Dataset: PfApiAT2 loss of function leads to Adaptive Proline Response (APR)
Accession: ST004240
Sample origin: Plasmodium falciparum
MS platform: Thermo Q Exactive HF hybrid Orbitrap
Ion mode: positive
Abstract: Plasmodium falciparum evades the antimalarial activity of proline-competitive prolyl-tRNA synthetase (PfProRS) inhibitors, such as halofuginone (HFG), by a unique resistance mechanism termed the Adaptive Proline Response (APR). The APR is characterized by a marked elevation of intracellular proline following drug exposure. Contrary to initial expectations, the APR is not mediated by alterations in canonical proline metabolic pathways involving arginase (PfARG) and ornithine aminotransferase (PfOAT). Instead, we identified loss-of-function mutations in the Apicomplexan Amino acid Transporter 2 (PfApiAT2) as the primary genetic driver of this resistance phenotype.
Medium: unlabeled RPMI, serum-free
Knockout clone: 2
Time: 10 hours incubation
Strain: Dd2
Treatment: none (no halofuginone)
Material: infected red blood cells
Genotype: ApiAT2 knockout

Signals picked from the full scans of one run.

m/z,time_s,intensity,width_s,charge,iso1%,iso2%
305.157,316,4.0e5,10,-,-,-
328.232,316,3.2e5,10,1,16,-
300.201,316,6.1e5,10,-,-,-
447.282,317,2.0e6,6,2,51,-
505.389,317,1.1e6,5,2,59,-
651.145,317,7.8e5,13,-,-,-
104.107,320,6.1e5,2,-,-,-
116.071,320,4.1e5,1,-,-,-
80.948,320,3.5e5,14,-,-,-
239.106,320,3.2e5,1,-,-,-
118.065,320,8.6e5,2,-,-,-
98.512,321,7.5e5,3,-,-,-
223.988,321,2.9e5,22,-,-,-
184.985,321,2.9e5,5,-,-,-
146.081,321,2.7e5,21,-,-,-
110.020,321,2.5e6,1,-,-,-
617.383,321,1.5e6,5,2,80,-
111.020,321,2.7e5,2,-,-,-
75.100,321,6.1e5,6,-,-,-
491.374,322,5.6e5,5,2,53,-
495.308,322,3.0e6,3,1,26,5
182.985,322,1.8e6,2,-,-,-
477.297,322,1.5e6,3,1,30,6
141.958,322,1.4e6,2,1,4,-
535.301,322,7.4e5,3,1,30,-
113.964,322,2.9e5,3,-,-,-
174.953,322,2.8e5,3,-,-,-
341.304,322,1.6e6,3,1,23,4
172.956,322,9.1e5,3,-,-,-
159.969,322,5.5e5,2,-,-,-
131.930,322,4.8e5,3,-,-,-
513.319,322,2.5e6,3,1,26,5
512.306,323,3.1e5,3,-,-,-
493.292,323,1.5e6,3,1,27,-
118.065,323,8.3e5,4,-,-,-
339.289,323,8.4e5,3,1,24,-
533.285,323,4.0e5,3,1,25,-
511.303,324,1.2e6,3,-,-,-
475.281,324,8.2e5,3,1,28,-
168.065,324,3.0e5,12,1,9,-
550.628,324,3.9e5,4,1,38,9
481.292,324,2.9e5,3,1,31,-
214.079,325,3.3e5,34,-,-,-
152.056,325,2.5e6,2,-,-,-
284.098,325,3.9e5,8,1,13,-
467.276,325,2.4e6,3,1,22,-
485.287,325,1.7e6,3,1,23,5
507.269,325,5.4e5,3,1,21,-
543.340,325,2.9e6,9,2,67,-
313.273,325,1.3e6,3,1,24,3
449.266,325,1.2e6,3,1,27,5
214.085,326,6.2e5,11,-,-,-
527.402,326,1.0e6,5,2,53,-
469.295,327,1.7e6,5,2,49,-
774.541,327,1.5e6,3,1,53,-
614.180,327,8.6e5,15,-,-,-
780.587,327,2.7e6,3,1,49,14
83.616,327,4.7e5,3,-,-,-
748.525,328,1.7e6,3,1,50,-
738.542,328,3.7e5,3,1,44,-
153.060,329,1.1e6,2,-,-,-
85.169,329,2.7e5,2,-,-,-
790.536,329,1.6e6,3,1,50,-
639.396,329,6.6e5,5,-,-,-
722.510,330,3.7e5,3,1,48,-
788.520,330,4.0e5,6,1,56,-
639.898,330,5.2e5,5,2,46,-
85.394,330,4.9e5,4,-,-,-
98.512,330,4.4e5,1,-,-,-
144.982,330,3.6e5,5,-,-,-
104.107,330,3.6e5,1,-,-,-
513.387,330,3.4e5,5,2,63,-
116.071,330,3.2e5,2,-,-,-
159.969,330,3.2e5,3,-,-,-
172.956,330,3.0e5,1,-,-,-
239.105,330,2.7e5,2,-,-,-
85.170,331,5.3e5,2,-,-,-
762.504,331,4.7e5,4,1,50,-
755.571,331,3.0e5,7,1,37,-
754.535,331,6.1e5,3,1,46,-
780.551,331,3.9e5,4,1,61,-
728.557,331,3.7e5,4,1,39,-
153.053,332,4.4e5,7,-,-,-
82.279,332,3.7e5,2,-,-,-
163.133,332,1.2e6,4,-,-,-
752.520,332,4.7e5,3,1,47,-
770.563,332,2.0e6,5,1,46,15
726.538,332,5.1e5,7,1,52,-
325.087,333,4.0e5,6,-,-,-
174.038,333,1.5e6,7,1,6,-
137.046,334,4.5e5,2,-,-,-
702.542,334,4.0e5,3,1,46,11
565.352,334,1.1e6,11,2,62,-
82.727,334,8.4e5,3,-,-,-
360.362,334,6.4e5,4,1,29,-
82.726,334,3.2e5,4,-,-,-
82.838,334,3.2e5,3,-,-,-
204.086,334,3.0e5,20,-,-,-
82.503,334,5.0e5,3,-,-,-
603.535,334,4.1e5,3,1,46,-
